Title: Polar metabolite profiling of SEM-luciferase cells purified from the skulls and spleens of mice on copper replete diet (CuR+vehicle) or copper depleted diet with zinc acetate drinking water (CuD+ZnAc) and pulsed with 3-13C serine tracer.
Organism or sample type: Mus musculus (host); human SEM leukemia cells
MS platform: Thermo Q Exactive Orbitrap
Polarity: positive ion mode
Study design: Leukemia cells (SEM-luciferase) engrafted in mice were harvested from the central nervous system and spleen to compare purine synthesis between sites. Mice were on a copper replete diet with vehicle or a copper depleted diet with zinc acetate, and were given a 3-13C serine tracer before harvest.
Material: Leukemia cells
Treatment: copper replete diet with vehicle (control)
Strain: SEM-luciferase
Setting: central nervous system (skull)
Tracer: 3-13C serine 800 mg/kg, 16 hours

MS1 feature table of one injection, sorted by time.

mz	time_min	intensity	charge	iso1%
124.112	10.90	1.2e5	-	-
243.044	10.90	1.0e5	-	-
823.230	10.92	1.6e5	1	65
315.068	10.93	8.4e5	-	-
744.049	10.93	7.3e5	1	30
431.077	10.93	6.1e5	-	-
823.731	10.93	3.7e5	-	-
302.232	10.93	3.4e5	-	-
988.290	10.93	3.2e5	-	-
988.089	10.93	2.7e5	-	-
377.147	10.93	2.6e5	-	-
824.065	10.93	2.3e5	-	-
333.044	10.93	2.2e5	-	-
618.541	10.93	2.2e5	-	-
320.095	10.93	1.9e5	-	-
119.085	10.93	1.8e5	-	-
181.008	10.93	1.7e5	-	-
948.435	10.93	1.7e5	-	-
457.294	10.93	1.4e5	-	-
243.639	10.93	1.4e5	-	-
326.994	10.93	1.3e5	-	-
214.069	10.93	1.2e5	-	-
430.073	10.93	1.1e5	-	-
98.984	10.93	1.1e5	-	-
618.039	10.95	1.2e6	-	-
618.165	10.95	1.0e6	-	-
617.789	10.95	8.5e5	-	-
706.049	10.95	8.5e5	-	-
327.066	10.95	3.7e5	-	-
766.668	10.95	1.6e5	-	-
370.149	10.95	1.2e5	-	-
210.074	10.95	1.2e5	-	-
172.060	10.95	1.1e5	-	-
140.070	10.95	1.1e5	-	-
247.082	10.95	1.1e5	-	-
705.763	10.97	2.9e5	-	-
766.744	10.97	1.5e5	-	-
987.889	10.99	2.3e5	-	-
363.134	10.99	1.6e5	-	-
305.086	11.01	9.6e5	1	14
705.906	11.01	7.6e5	-	-
618.290	11.01	7.1e5	-	-
706.479	11.01	6.2e5	-	-
484.247	11.01	4.3e5	1	27
706.622	11.01	2.7e5	-	-
350.139	11.01	2.5e5	-	-
208.980	11.01	1.7e5	-	-
948.685	11.01	1.6e5	-	-
988.691	11.01	1.6e5	-	-
213.158	11.01	1.2e5	-	-
128.034	11.01	1.1e5	-	-
382.111	11.01	1.1e5	-	-
112.050	11.03	8.0e5	-	-
706.336	11.03	7.5e5	-	-
324.045	11.03	3.1e5	-	-
441.955	11.03	1.4e5	-	-
709.482	11.03	1.3e5	-	-
125.107	11.03	1.2e5	-	-
706.192	11.05	8.5e5	-	-
186.999	11.05	5.9e5	-	-
269.099	11.05	5.4e5	-	-
545.010	11.05	3.9e5	-	-
263.080	11.05	2.9e5	-	-
447.963	11.05	2.3e5	-	-
706.765	11.05	2.1e5	-	-
948.936	11.05	1.3e5	-	-
489.332	11.05	1.1e5	-	-
284.043	11.07	8.0e5	-	-
290.136	11.07	6.2e5	-	-
262.132	11.07	5.1e5	-	-
617.663	11.07	4.8e5	-	-
140.994	11.07	2.3e5	-	-
266.035	11.07	1.4e5	-	-
189.195	11.07	1.4e5	-	-
158.117	11.07	1.2e5	-	-
230.959	11.07	1.2e5	-	-
106.049	11.07	1.2e5	-	-
807.012	11.07	1.1e5	-	-
617.914	11.09	1.1e6	-	-
823.564	11.09	4.1e5	3	75
192.049	11.09	3.3e5	-	-
988.491	11.09	2.8e5	-	-
823.398	11.09	2.3e5	2	136
484.100	11.09	1.7e5	-	-
462.168	11.09	1.6e5	-	-
712.189	11.09	1.5e5	-	-
316.069	11.09	1.3e5	-	-
708.762	11.09	1.0e5	-	-
220.000	11.09	1.0e5	-	-
382.010	11.11	3.6e5	-	-
711.973	11.11	2.2e5	-	-
619.914	11.15	1.9e5	-	-
270.103	11.15	1.4e5	-	-
618.416	11.17	4.1e5	-	-
249.065	11.17	3.2e5	-	-
306.081	11.17	1.9e5	-	-
261.029	11.17	1.8e5	-	-
119.085	11.17	1.7e5	-	-
141.065	11.17	1.3e5	-	-
712.118	11.21	2.0e5	-	-
